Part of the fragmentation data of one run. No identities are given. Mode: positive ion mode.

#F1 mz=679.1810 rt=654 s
mz,Rel. Int.
677.4548,50
665.4428,78
621.4181,80
607.4012,64
563.3754,89
549.3600,57
525.3499,39
518.3421,61
505.3342,95
496.3296,58
491.3184,70
489.3208,68
467.3088,63
460.3027,71
447.2921,100
438.2899,80
433.2782,81
431.2801,70
409.2686,69
402.2603,66
389.2518,78
380.2456,53
375.2373,58
313.2019,47
233.1786,36
186.1274,37
175.1369,64
117.0950,93

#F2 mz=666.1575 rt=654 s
mz,Rel. Int.
663.4488,35
663.1180,50
662.7873,28
622.4236,26
621.4174,71
564.3796,25
563.3770,77
554.3721,27
525.3499,31
505.3331,82
496.3298,50
467.8088,26
467.3089,64
447.2932,100
438.2885,63
409.7724,26
409.2687,42
389.2521,60
380.2475,47
371.2406,26
351.2265,28
331.2104,26
313.2017,33
186.1280,26
175.1367,57
157.1260,32
157.1071,24
117.0953,63

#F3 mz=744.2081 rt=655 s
mz,Rel. Int.
741.1663,30
740.4894,35
739.4828,32
737.4991,36
681.4411,36
679.4570,40
623.3995,33
621.4189,43
563.3736,34
526.3418,32
505.3333,39
497.3194,31
468.3007,31
467.3112,37
449.2752,36
447.2922,43
439.2796,31
438.2904,29
410.2605,31
409.2675,35
389.2498,35
233.1787,44
186.1266,33
175.1365,69
157.1263,43
117.0954,100
115.0797,31
99.0849,32

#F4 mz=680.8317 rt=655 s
mz,Rel. Int.
677.7098,42
665.4446,76
621.4185,82
607.4011,65
563.3763,82
549.3621,66
518.3455,46
505.3355,84
496.3307,37
491.3195,77
489.3212,55
467.3117,46
460.3032,56
447.2937,95
438.2888,55
433.2787,84
431.2813,65
409.2684,56
402.2610,66
389.2535,72
380.2497,38
375.2371,60
233.1768,47
175.1373,66
157.1255,42
117.0954,100
115.0800,42
99.0854,37

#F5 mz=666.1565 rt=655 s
mz,Rel. Int.
622.4227,27
621.4175,79
564.3818,28
563.3766,72
525.3524,32
506.3401,24
505.3354,82
496.8331,25
496.3304,43
467.8100,30
467.3100,62
448.2966,23
447.2944,100
438.7901,30
438.2922,62
409.7715,25
409.2695,58
389.2527,82
380.2487,42
331.2120,25
313.2014,32
233.1774,31
175.1366,49
157.1256,25
157.1088,23
117.0954,53
115.0799,23
99.0859,23

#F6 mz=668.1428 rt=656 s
mz,Rel. Int.
666.4500,38
622.4230,35
621.4213,92
564.3796,26
563.3763,81
525.8581,27
525.3533,42
506.3389,29
505.3364,91
496.8333,35
496.3320,72
467.8114,42
467.3106,78
447.2940,100
438.7911,52
438.2913,88
409.7716,36
409.2693,88
389.2525,87
380.7498,28
380.2484,59
371.2433,32
351.2290,30
313.1996,31
233.1777,28
186.1279,51
175.1369,35
117.0953,72

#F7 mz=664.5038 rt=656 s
mz,Rel. Int.
622.4202,31
621.4207,85
564.3835,25
563.3770,81
525.3539,37
506.3397,25
505.3350,82
496.8318,26
496.3323,58
467.8134,31
467.3112,64
447.2942,100
438.7930,35
438.2907,73
409.7714,26
409.2698,67
389.2532,80
380.7496,25
380.2490,53
371.2427,25
351.2268,28
331.2124,30
313.2009,32
233.1781,35
186.1276,27
175.1374,55
157.1263,28
117.0956,66

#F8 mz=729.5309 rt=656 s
mz,Rel. Int.
726.4923,52
695.4541,47
682.4686,32
679.4589,46
637.4132,39
621.4191,50
579.3712,45
563.3795,61
505.3326,54
504.3297,41
475.3080,33
467.3110,29
463.2882,42
453.2973,29
447.2940,57
446.2874,34
438.2900,36
417.2667,46
405.2471,41
389.2527,46
388.2449,31
233.1781,45
175.1372,74
157.1258,48
117.0953,100
115.0803,31
99.0853,39
87.0494,33

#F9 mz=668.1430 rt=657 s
mz,Rel. Int.
622.4260,31
621.4203,83
564.3851,25
563.3801,74
554.3768,30
525.3542,44
505.3368,87
496.8350,28
496.3341,61
467.8129,34
467.3116,75
448.2969,28
447.2961,100
438.7925,37
438.2911,83
409.7722,34
409.2696,72
389.2535,83
380.7517,25
380.2499,61
371.2442,28
351.2292,32
331.2137,28
313.2020,36
233.1793,27
186.1287,25
175.1371,42
117.0963,57

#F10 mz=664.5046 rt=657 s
mz,Rel. Int.
622.4229,27
621.4207,80
564.3834,24
563.3786,77
554.3738,25
525.3547,36
506.3423,24
505.3370,85
496.8345,30
496.3331,59
467.8137,30
467.3127,57
448.2966,22
447.2948,100
438.7929,29
438.2915,70
409.7721,28
409.2696,61
389.2539,83
380.2500,49
351.2295,28
331.2128,33
313.2026,34
233.1796,26
186.1285,22
175.1374,41
157.1083,24
117.0959,58

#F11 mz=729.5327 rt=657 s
mz,Rel. Int.
726.4963,38
709.4695,34
695.4592,57
679.4659,58
637.4124,35
621.4203,56
563.3796,66
521.3330,32
505.3381,56
475.3088,34
467.3133,35
463.2900,53
447.2955,64
446.2903,40
438.2916,36
433.2801,29
417.2671,38
409.2715,33
405.2477,40
389.2552,42
388.2466,31
347.2073,36
233.1795,41
175.1369,80
157.1255,57
117.0958,100
115.0803,29
99.0854,47

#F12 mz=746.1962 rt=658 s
mz,Rel. Int.
739.4902,67
737.5040,87
681.4449,62
679.4648,76
621.4204,66
584.3897,65
563.3799,94
555.3693,65
526.3444,74
505.3365,82
497.3252,92
496.3311,60
468.8027,56
468.3018,96
467.3135,81
447.2919,82
439.7834,58
439.2837,99
438.2909,79
410.2586,100
409.2724,82
391.2324,63
389.2555,79
380.2493,58
233.1784,52
186.1283,47
175.1376,74
117.0963,96

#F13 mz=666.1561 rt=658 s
mz,Rel. Int.
622.4217,31
621.4183,77
564.3807,25
563.3774,81
554.3745,25
525.3524,37
506.3403,26
505.3358,90
496.8319,29
496.3315,49
467.8140,29
467.3117,62
448.2987,25
447.2947,100
438.7914,32
438.2902,69
409.7722,28
409.2711,60
389.2529,80
380.2483,38
371.2431,30
351.2280,28
313.2013,31
233.1777,24
186.1284,25
175.1369,42
157.1256,23
117.0956,67

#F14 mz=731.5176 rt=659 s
mz,Rel. Int.
695.4548,59
679.4605,81
621.4166,75
563.3777,79
562.3712,50
533.3494,55
505.3355,76
504.3283,76
496.3307,54
475.3089,71
467.3106,51
463.2898,43
453.2966,44
447.2931,100
446.2885,73
438.2885,62
431.2824,44
417.2671,78
409.2683,66
405.2488,71
389.2544,59
388.2456,47
380.2503,47
186.1285,52
175.1361,78
157.1269,42
117.0958,93
99.0855,48

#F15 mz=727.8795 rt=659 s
mz,Rel. Int.
725.4863,47
695.4578,54
679.4583,73
637.4113,53
621.4166,69
579.3723,47
563.3757,70
533.3480,47
521.3317,41
505.3360,90
504.3279,68
496.3301,46
475.3085,81
467.3095,47
463.2890,53
447.2949,95
446.2895,64
438.2870,70
417.2666,64
409.2705,59
405.2480,63
389.2548,60
388.2464,49
233.1777,47
175.1374,79
157.1250,58
117.0958,100
99.0859,54

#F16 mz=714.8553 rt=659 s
mz,Rel. Int.
712.1525,36
711.8182,44
711.4821,37
709.4712,70
679.4637,58
667.7920,43
667.4562,40
651.4313,45
621.4219,51
563.3802,54
535.3430,37
511.3344,40
505.3340,43
482.3125,38
477.3072,43
453.2945,48
447.2942,48
438.2906,49
424.2748,40
419.2662,55
409.2708,41
389.2546,41
380.2502,40
361.2226,45
233.1788,40
175.1369,68
157.1272,40
117.0960,100

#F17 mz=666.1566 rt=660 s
mz,Rel. Int.
622.4207,28
621.4170,85
563.3762,81
525.3515,30
506.3383,25
505.3346,87
496.8349,26
496.3313,51
467.8118,30
467.3109,59
448.2975,24
447.2939,100
438.7896,29
438.2891,63
409.7692,34
409.2681,57
389.2519,76
380.2472,46
371.2427,25
351.2280,27
331.2108,27
313.2002,27
233.1774,26
186.1274,27
175.1364,47
157.1260,23
117.0956,63
99.0854,22

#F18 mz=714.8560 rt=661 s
mz,Rel. Int.
709.4694,56
679.4599,64
667.7897,37
667.4531,36
651.4265,58
621.4182,70
593.3870,40
563.3766,67
535.3436,47
511.3358,56
505.3346,71
482.3140,60
477.3051,63
467.3079,37
453.2967,56
447.2936,67
438.2882,49
424.2744,63
419.2623,45
409.2655,44
395.2532,48
389.2516,56
380.2448,45
233.1776,50
186.1272,36
175.1371,87
157.1258,47
117.0952,100

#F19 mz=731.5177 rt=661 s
mz,Rel. Int.
695.4534,57
679.4618,72
637.4109,48
621.4176,92
579.3724,49
563.3753,75
562.3690,49
533.3508,73
521.3289,49
505.3344,93
504.3285,72
496.3321,61
475.8099,50
475.3082,85
467.3088,64
463.2884,55
447.2930,100
446.2872,92
438.2884,76
417.2655,92
409.2701,73
405.2462,59
389.2507,81
388.2437,62
175.1379,65
157.1263,50
117.0956,70
99.0856,46

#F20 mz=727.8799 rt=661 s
mz,Rel. Int.
725.8223,38
725.4861,54
695.4551,46
679.4586,54
637.4132,41
621.4177,63
563.3753,49
562.3698,46
533.3468,38
505.3366,55
504.3289,50
496.3303,49
475.3058,70
467.3134,49
463.2889,41
447.2941,73
446.2880,75
438.2883,64
417.2660,66
409.2704,56
405.2475,43
389.2527,65
388.2447,41
380.2498,40
233.1777,38
175.1362,77
157.1257,41
117.0954,100

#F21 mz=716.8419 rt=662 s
mz,Rel. Int.
709.4705,64
679.4611,65
651.4275,62
621.4195,81
563.3769,71
540.3550,55
525.3546,44
511.3359,60
505.3343,64
496.3327,57
482.8167,51
482.3157,76
477.3043,52
467.3102,69
453.2957,89
447.2928,100
438.2889,86
424.2732,71
419.2627,69
409.2674,73
395.2538,68
389.2512,70
380.2477,55
366.2317,53
361.2222,51
175.1370,51
117.0960,73
99.0850,47

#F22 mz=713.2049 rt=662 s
mz,Rel. Int.
709.4718,57
679.4598,68
651.4291,56
621.4199,65
593.3864,51
563.3755,63
540.3574,38
535.3460,44
511.3362,49
505.3353,58
496.3298,46
482.3152,69
477.3032,57
467.3095,58
453.2952,64
447.2934,65
438.2893,52
424.2735,70
419.2614,55
409.2675,53
389.2513,54
380.2475,45
366.2314,42
186.1276,39
175.1369,62
157.1266,39
117.0956,100
99.0854,45

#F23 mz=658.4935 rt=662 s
mz,Rel. Int.
656.4390,28
656.1955,60
655.9439,41
655.6951,69
655.4438,58
621.4177,56
563.3784,74
505.3335,78
496.3305,52
467.8092,32
467.3109,64
448.2981,31
447.2929,100
438.7927,31
438.2903,78
409.2700,60
389.2516,82
380.2476,57
371.2446,29
351.2275,39
313.1999,31
233.1780,50
175.1367,72
157.1241,30
117.0952,97
115.0804,32
99.0863,28
87.0490,28

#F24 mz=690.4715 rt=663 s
mz,Rel. Int.
688.9642,8
688.7215,6
688.4696,7
688.2210,7
687.9678,6
687.4702,11
687.1339,11
686.7999,9
670.9443,4
668.7985,13
668.4588,23
668.1249,60
667.7909,100
667.4572,75
175.1365,7
117.0969,5

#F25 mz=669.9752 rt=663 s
mz,Rel. Int.
668.4588,28
668.1243,61
667.7899,100
667.4553,85

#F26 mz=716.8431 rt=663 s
mz,Rel. Int.
709.4680,60
679.4586,67
651.4288,65
621.4169,63
593.3842,45
563.3733,63
540.3553,59
511.3355,80
505.3349,74
496.3277,55
482.3149,95
477.3035,55
467.3095,68
453.7946,51
453.2941,96
447.2926,92
438.2883,67
424.2734,100
419.2627,63
409.2670,76
395.2526,64
389.2511,66
380.2482,57
366.2311,53
361.2200,48
233.1769,46
175.1357,56
117.0954,73

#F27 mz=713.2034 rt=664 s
mz,Rel. Int.
709.4685,66
679.4566,74
651.4260,67
621.4176,76
593.3857,47
563.3774,66
540.3529,54
535.3445,50
511.3357,62
505.3347,77
496.3284,57
482.3127,73
477.3040,70
467.3102,62
453.2923,74
447.2921,88
438.2888,62
424.2730,80
419.2615,71
409.2684,51
395.2520,61
389.2523,75
380.2476,56
233.1782,47
175.1363,82
157.1266,54
117.0947,100
99.0853,53

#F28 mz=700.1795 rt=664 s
mz,Rel. Int.
697.1427,66
679.4584,59
665.4417,51
621.4178,71
563.3773,44
549.3578,42
518.3440,54
505.3344,73
491.3182,60
489.3212,48
467.3102,44
460.3008,53
447.2934,80
438.2894,51
433.2777,71
431.2846,68
409.2694,56
402.2602,43
380.2495,60
375.2376,38
373.2382,49
313.2001,40
233.1783,55
186.1268,40
175.1366,95
157.1264,44
117.0951,100
115.0800,41

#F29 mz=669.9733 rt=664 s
mz,Rel. Int.
668.4576,26
668.1231,60
667.7885,100
667.4539,82

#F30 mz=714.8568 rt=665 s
mz,Rel. Int.
709.4713,67
679.4608,76
651.4278,66
621.4167,59
593.3851,51
563.3773,56
535.3457,55
511.3336,37
505.3359,71
482.3153,63
477.3026,56
467.3104,49
453.2964,61
447.2933,82
438.2894,60
424.2744,65
419.2628,67
409.2685,41
395.2527,47
389.2514,55
380.2474,41
361.2211,46
233.1776,52
175.1369,64
157.1264,45
117.0952,100
115.0802,37
99.0855,47

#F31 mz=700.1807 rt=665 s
mz,Rel. Int.
679.4620,74
665.4437,58
621.4161,59
607.4026,43
563.3762,58
549.3610,52
547.3648,34
505.3369,72
496.3338,36
491.3197,49
489.3234,55
467.3089,41
460.3033,43
447.2927,59
438.2895,67
433.2773,53
431.2800,42
409.7729,34
409.2687,49
402.2617,41
389.2510,65
380.2473,42
375.2374,43
233.1779,49
175.1362,97
157.1266,48
117.0955,100
115.0796,37

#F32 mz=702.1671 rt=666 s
mz,Rel. Int.
679.4578,98
665.4477,55
621.4191,80
563.3768,67
549.3596,50
547.3664,48
525.3492,55
518.3454,57
505.3345,87
496.8315,47
496.3301,62
491.3193,76
489.3208,83
467.3091,72
460.3029,71
447.2932,100
438.7928,48
438.2901,81
433.2764,74
431.2827,97
409.2704,63
402.2634,78
389.2535,77
380.2480,62
375.2377,57
373.2380,51
175.1358,75
117.0951,96

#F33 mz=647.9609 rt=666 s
mz,Rel. Int.
645.4321,41
645.1886,41
644.9370,100
644.6923,43
644.4324,42
609.3878,37
563.3705,46
525.3511,43
505.3277,52
504.3307,46
496.3275,37
490.3144,42
468.3005,38
467.3110,44
447.2874,40
439.2817,42
438.2883,43
417.2682,38
410.2608,40
409.2639,41
389.2440,34
360.2122,34
177.1153,62
175.1357,52
157.1280,37
133.0907,48
117.0957,65
87.0498,44

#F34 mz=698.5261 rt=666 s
mz,Rel. Int.
679.4559,69
665.4395,55
621.4151,61
607.4033,64
563.3771,69
549.3636,61
547.3660,44
518.3478,59
505.3355,78
496.3320,56
491.3202,76
489.3217,63
467.3093,59
460.8029,41
460.3017,95
447.2939,92
438.2904,68
433.2795,85
431.2816,71
409.2687,73
402.2602,46
389.2520,80
375.2365,43
373.2403,44
186.1279,49
175.1368,76
117.0959,100
99.0852,44

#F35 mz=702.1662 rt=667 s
mz,Rel. Int.
679.4583,84
665.4474,66
621.4202,70
607.4045,64
563.3787,70
549.3620,51
518.3425,69
505.3370,89
496.3306,55
491.3227,52
489.3254,94
467.8142,51
467.3113,81
460.3008,81
447.2940,90
438.7913,65
438.2898,88
433.2793,74
431.2817,100
409.2691,70
402.2628,70
389.2536,72
380.2476,51
375.2374,74
373.2414,58
186.1278,49
175.1370,54
117.0957,89

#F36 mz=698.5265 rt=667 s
mz,Rel. Int.
679.4628,88
665.4425,75
621.4193,77
607.4054,69
563.3776,79
549.3625,57
518.3445,67
505.3365,73
496.3326,61
491.3198,71
489.3246,68
467.3130,71
460.3026,68
447.2937,95
438.2912,72
433.2791,84
431.2820,82
409.2708,82
402.2627,59
389.2532,68
380.2487,51
375.2387,56
233.1786,59
186.1284,44
175.1364,88
157.1261,50
117.0954,100
115.0803,47

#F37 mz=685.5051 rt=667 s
mz,Rel. Int.
683.1357,29
682.8016,45
682.4653,100
682.2026,26
682.1333,46
681.9558,17
680.4651,15
679.4619,39
667.7913,21
667.4560,27
621.4210,42
563.3787,38
554.3735,19
525.3509,18
505.3367,38
496.3328,26
467.8170,16
467.3111,31
447.2928,50
438.7907,15
438.2907,32
409.2716,38
389.2528,38
380.2497,20
175.1369,23
157.1263,20
117.0957,30
115.0799,20

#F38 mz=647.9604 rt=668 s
mz,Rel. Int.
645.1825,62
644.9373,100
644.6873,92
644.4427,42
583.3947,51
563.3705,52
526.3483,49
511.3354,52
505.3343,46
504.3280,44
497.3301,45
496.3304,63
490.3191,47
461.2950,53
453.2891,54
446.2907,43
438.2921,60
425.2654,55
417.2735,48
175.1375,54
157.1270,44
144.0817,42
133.0903,61
117.0964,70
115.0802,83
99.0857,45

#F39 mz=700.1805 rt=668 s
mz,Rel. Int.
679.4615,76
665.4450,79
621.4174,68
607.4042,52
563.3782,69
549.3615,63
547.3644,42
518.3446,50
505.3359,89
496.3325,49
491.3194,71
489.3214,66
467.3087,66
460.3021,65
447.2943,93
438.2905,69
433.2783,88
431.2831,51
409.2685,70
402.2617,59
389.2533,73
375.2377,61
373.2403,46
233.1780,43
175.1369,82
157.1265,42
117.0960,100
99.0853,44

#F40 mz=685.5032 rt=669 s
mz,Rel. Int.
682.8012,38
682.4658,100
682.2039,30
682.1319,49
680.4645,29
679.4603,82
667.4557,31
622.4199,33
621.4185,82
563.3784,61
554.3707,30
525.3528,38
506.3388,28
505.3348,80
496.3313,49
467.8102,38
467.3123,53
447.2938,100
438.2912,68
409.2693,56
389.2524,54
380.2490,45
351.2303,27
313.2021,30
186.1278,36
175.1375,48
157.1264,30
117.0957,63

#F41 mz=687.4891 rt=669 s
mz,Rel. Int.
680.4651,42
679.4583,95
667.7900,51
667.4589,33
622.4233,30
621.4185,75
563.3774,80
554.3729,34
525.3533,54
505.3371,74
496.8343,39
496.3308,81
467.8124,40
467.3103,90
447.2937,99
438.7923,40
438.2901,96
409.7700,32
409.2693,100
389.2534,83
380.2493,77
351.2291,35
233.1772,37
186.1281,32
175.1361,38
157.1262,31
157.1076,31
117.0956,61

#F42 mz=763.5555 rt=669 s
mz,Rel. Int.
760.8524,29
753.4976,29
739.4889,37
737.5011,32
716.4905,30
681.4335,28
679.4603,44
621.4147,30
563.3759,44
555.8671,30
555.3647,35
526.3432,30
505.3325,48
497.3191,34
496.3290,29
468.2996,33
467.3094,33
447.2931,42
438.2932,39
431.2795,27
389.2513,31
233.1792,36
186.1283,29
175.1372,81
157.1269,88
117.0961,100
115.0797,30
99.0849,47

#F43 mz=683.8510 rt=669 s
mz,Rel. Int.
682.1321,55
680.4613,43
679.4600,86
622.4194,30
621.4183,77
563.3781,68
554.3717,32
525.8527,33
525.3541,47
506.3393,30
505.3348,79
496.8341,31
496.3300,71
467.8134,41
467.3100,86
447.2940,100
438.7918,45
438.2893,80
409.2675,65
389.2537,78
380.2490,54
371.2433,34
331.2096,29
313.2018,33
233.1768,46
175.1369,67
117.0960,82
99.0857,32

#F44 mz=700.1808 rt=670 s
mz,Rel. Int.
679.4626,85
665.4460,74
621.4219,82
607.4054,58
563.3788,75
549.3614,66
518.3472,45
505.3379,75
496.3344,48
491.3212,80
489.3252,60
467.3117,59
460.3049,70
447.2959,92
438.2920,73
433.2809,70
431.2823,57
409.2714,55
402.2639,50
389.2554,68
380.2502,49
375.2377,56
373.2422,43
233.1786,41
186.1283,41
175.1371,73
117.0961,100
99.0862,46

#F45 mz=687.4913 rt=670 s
mz,Rel. Int.
680.4619,37
679.4642,88
622.4233,26
621.4211,82
583.3977,31
564.3844,26
563.3792,71
554.3754,44
525.8549,26
525.3551,50
505.3378,88
496.8354,37
496.3336,76
467.8152,47
467.3116,90
447.2964,100
438.7942,51
438.2915,96
409.7723,40
409.2712,97
389.2549,80
380.2494,63
371.2422,31
351.2289,33
313.2010,33
186.1288,39
175.1368,39
117.0959,59

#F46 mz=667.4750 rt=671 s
mz,Rel. Int.
649.4297,32
622.4191,31
621.4199,68
563.3803,54
554.3775,36
525.8580,36
525.3542,48
505.3389,87
496.8340,35
496.3331,64
467.8133,53
467.3107,81
448.3002,38
447.2940,87
438.7974,29
438.2924,100
409.7740,44
409.2681,74
389.2535,81
380.2485,53
371.2455,35
351.2264,45
331.2146,29
313.2009,34
233.1783,37
175.1379,30
157.1073,31
117.0963,57

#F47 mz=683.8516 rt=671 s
mz,Rel. Int.
680.4661,33
679.4635,91
621.4198,75
563.3795,81
554.3728,27
525.8567,25
525.3543,47
505.3374,87
496.8336,39
496.3333,58
467.8132,35
467.3131,81
447.2951,100
438.7916,37
438.2912,88
409.7743,29
409.2715,75
389.2546,84
380.2502,57
351.2303,27
331.2126,26
313.2043,38
233.1788,29
186.1290,32
175.1371,54
157.1259,25
157.1088,25
117.0960,68

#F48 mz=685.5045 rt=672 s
mz,Rel. Int.
680.4687,31
679.4638,89
622.4276,28
621.4208,76
563.3794,71
554.3770,24
525.3552,36
506.3419,25
505.3383,84
496.8366,27
496.3336,51
467.8131,29
467.3125,58
447.2957,100
438.7918,32
438.2923,68
409.7731,28
409.2704,60
389.2551,71
380.2497,45
371.2444,27
331.2128,24
313.2022,25
233.1791,25
186.1289,22
175.1379,47
157.1275,27
117.0962,58

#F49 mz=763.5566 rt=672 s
mz,Rel. Int.
739.4891,56
737.5092,41
681.4432,37
679.4642,57
621.4253,57
584.3882,39
563.3816,44
505.3347,52
504.3305,33
497.3224,42
468.3052,55
467.3094,58
447.2980,45
439.2827,48
438.2904,43
410.2615,43
409.2715,38
391.2362,32
389.2551,49
381.2415,35
313.2036,30
233.1788,58
175.1375,75
157.1261,55
117.0962,100
115.0801,31
99.0855,46
87.0497,36

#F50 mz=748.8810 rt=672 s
mz,Rel. Int.
737.5085,70
702.1484,41
701.4853,44
695.4613,44
679.4663,75
637.4186,38
621.4191,58
563.3778,46
562.3737,45
533.3511,42
505.3376,52
504.3312,57
475.3099,64
467.3091,42
463.2932,50
447.2959,66
446.2888,46
438.2918,47
417.2705,50
405.2516,48
389.2537,53
380.2485,42
347.2078,38
233.1794,71
175.1379,80
157.1274,70
117.0967,100
99.0857,47

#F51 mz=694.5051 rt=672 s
mz,Rel. Int.
692.7289,32
692.4714,60
692.2236,36
679.4620,46
665.4461,49
621.4243,45
607.4044,50
563.3793,44
549.3694,31
505.3381,52
491.3233,48
467.3144,43
460.3081,49
447.2957,62
438.2927,33
433.2804,51
431.2840,39
409.2689,33
402.2643,37
389.2562,54
375.2391,46
233.1790,50
175.1372,73
157.1273,48
117.0961,100
115.0808,38
99.0857,51
87.0498,34

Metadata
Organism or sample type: Mus musculus
Acquired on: impact
Preparation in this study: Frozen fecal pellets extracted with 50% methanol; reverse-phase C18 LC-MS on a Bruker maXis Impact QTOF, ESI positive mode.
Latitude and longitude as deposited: 32.84 N, 117.26 W
Time: day 7 post-infection
Treatment: uninfected control
Material: feces
Extract: 50% methanol
Infection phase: post
Health: healthy
Method: LC-MS C18 positive ESI, maXis Impact
Keywords: Chagas, fecal, Trypanosoma cruzi
